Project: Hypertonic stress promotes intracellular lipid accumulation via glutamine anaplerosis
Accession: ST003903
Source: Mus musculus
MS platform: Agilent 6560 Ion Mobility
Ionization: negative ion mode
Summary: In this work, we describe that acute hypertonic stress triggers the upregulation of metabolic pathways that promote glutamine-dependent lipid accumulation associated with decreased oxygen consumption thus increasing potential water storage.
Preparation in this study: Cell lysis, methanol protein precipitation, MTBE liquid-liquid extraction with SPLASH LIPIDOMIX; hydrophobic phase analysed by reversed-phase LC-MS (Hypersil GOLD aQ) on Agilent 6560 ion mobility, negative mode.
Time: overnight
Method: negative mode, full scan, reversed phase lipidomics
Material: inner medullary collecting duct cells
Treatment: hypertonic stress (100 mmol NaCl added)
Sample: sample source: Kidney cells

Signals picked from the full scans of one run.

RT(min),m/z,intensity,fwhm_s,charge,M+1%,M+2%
15.49,715.6965,1.4e4,11,-,-,-
15.49,343.0069,1.0e4,18,-,-,-
15.49,337.0272,8.7e3,7,-,-,-
15.50,336.9995,1.1e4,7,-,-,-
15.52,703.6936,1.3e4,24,-,-,-
15.52,571.0264,1.0e4,14,-,-,-
15.52,735.7112,9.8e3,6,-,-,-
15.54,380.9968,1.3e4,7,-,-,-
15.54,882.7031,1.2e4,7,-,-,-
15.54,894.6262,1.1e4,7,-,-,-
15.55,419.0129,1.2e4,11,-,-,-
15.55,242.9876,1.2e4,6,-,-,-
15.55,833.7749,8.6e3,11,-,-,-
15.57,868.6090,2.1e4,15,1,61,-
15.57,549.5597,1.3e4,22,-,-,-
15.57,862.7906,9.9e3,39,-,-,-
15.57,621.5837,9.5e3,11,-,-,-
15.57,777.7392,9.2e3,9,-,-,-
15.57,251.0043,8.3e3,9,-,-,-
15.57,961.8640,8.0e3,13,-,-,-
15.59,669.6229,2.1e4,5,-,-,-
15.59,873.6781,1.3e4,4,-,-,-
15.59,615.0329,1.2e4,31,-,-,-
15.59,359.0061,1.1e4,11,-,-,-
15.59,607.6004,1.0e4,34,-,-,-
15.59,947.8521,9.0e3,38,-,-,-
15.59,1007.0641,8.5e3,11,-,-,-
15.59,607.5662,8.1e3,7,-,-,-
15.60,819.7761,2.3e4,10,1,56,-
15.60,719.7161,2.0e4,18,-,-,-
15.60,796.6226,1.2e4,6,1,79,-
15.60,343.0047,1.1e4,54,-,-,-
15.60,229.1443,8.4e3,10,-,-,-
15.60,1017.0648,8.3e3,11,-,-,-
15.62,283.0039,1.2e4,41,-,-,-
15.62,1002.7526,1.1e4,5,-,-,-
15.62,259.1184,9.0e3,10,-,-,-
15.62,1003.0677,8.3e3,13,-,-,-
15.62,1035.0685,8.0e3,12,-,-,-
15.62,1059.0671,7.5e3,7,-,-,-
15.64,369.0032,1.5e4,21,-,-,-
15.64,262.9937,1.1e4,15,-,-,-
15.64,347.0066,1.1e4,28,-,-,-
15.64,976.7375,1.1e4,4,-,-,-
15.64,263.0102,9.6e3,15,-,-,-
15.64,1019.0659,8.9e3,33,-,-,-
15.64,219.0034,8.1e3,4,-,-,-
15.64,1073.0702,7.7e3,14,-,-,-
15.65,706.6382,2.0e4,10,1,61,-
15.65,830.5985,1.5e4,49,-,-,-
15.65,817.5916,1.3e4,26,-,-,-
15.65,625.0332,1.3e4,47,-,-,-
15.65,329.0043,1.2e4,19,-,-,-
15.65,1011.7593,1.1e4,13,-,-,-
15.65,1033.0659,7.8e3,17,-,-,-
15.67,263.0035,1.1e4,36,-,-,-
15.67,798.6325,9.6e3,10,-,-,-
15.67,1053.0700,7.6e3,11,-,-,-
15.68,280.9957,1.6e4,24,-,-,-
15.68,731.7261,1.6e4,23,-,-,-
15.68,633.0338,1.2e4,97,-,-,-
15.68,315.0092,1.1e4,16,-,-,-
15.68,835.6678,9.5e3,7,-,-,-
15.68,1061.0671,8.2e3,11,-,-,-
15.68,1021.0690,8.1e3,12,-,-,-
15.70,557.0277,1.3e4,45,-,-,-
15.70,732.7305,1.2e4,8,-,-,-
15.70,806.6248,1.2e4,13,-,-,-
15.70,1041.0688,7.9e3,5,-,-,-
15.72,772.6239,2.3e4,14,1,54,-
15.72,431.0062,1.4e4,47,-,-,-
15.72,403.0123,1.4e4,45,-,-,-
15.72,285.0005,1.2e4,23,-,-,-
15.72,231.0037,1.2e4,34,-,-,-
15.72,901.6684,1.1e4,11,-,-,-
15.72,347.0085,1.1e4,33,-,-,-
15.72,218.9880,9.2e3,11,-,-,-
15.73,303.0052,1.1e4,21,-,-,-
15.73,155.0712,8.7e3,46,-,-,-
15.75,771.6347,1.1e4,6,-,-,-
15.75,315.0049,1.1e4,24,-,-,-
15.75,1027.0690,8.6e3,34,-,-,-
15.77,652.6247,2.1e4,6,-,-,-
15.77,1045.0661,9.0e3,29,-,-,-
15.78,239.0594,1.7e4,6,-,-,-
15.78,983.7320,1.6e4,9,-,-,-
15.78,264.9952,1.3e4,8,-,-,-
15.78,254.9880,1.2e4,21,-,-,-
15.78,337.0274,9.4e3,15,-,-,-
15.78,919.8335,7.7e3,12,-,-,-
15.80,874.6627,1.6e4,38,1,62,-
15.80,999.0675,9.0e3,45,-,-,-
15.80,1047.0606,8.4e3,24,-,-,-
15.82,230.9874,1.7e4,40,-,-,-
15.82,286.9986,1.7e4,44,-,-,-
15.82,337.0080,1.2e4,43,-,-,-
15.82,952.7373,9.8e3,6,-,-,-
15.82,1037.0681,8.5e3,20,-,-,-
15.82,1063.0689,7.9e3,9,-,-,-
15.83,1035.7639,1.4e4,13,1,73,-
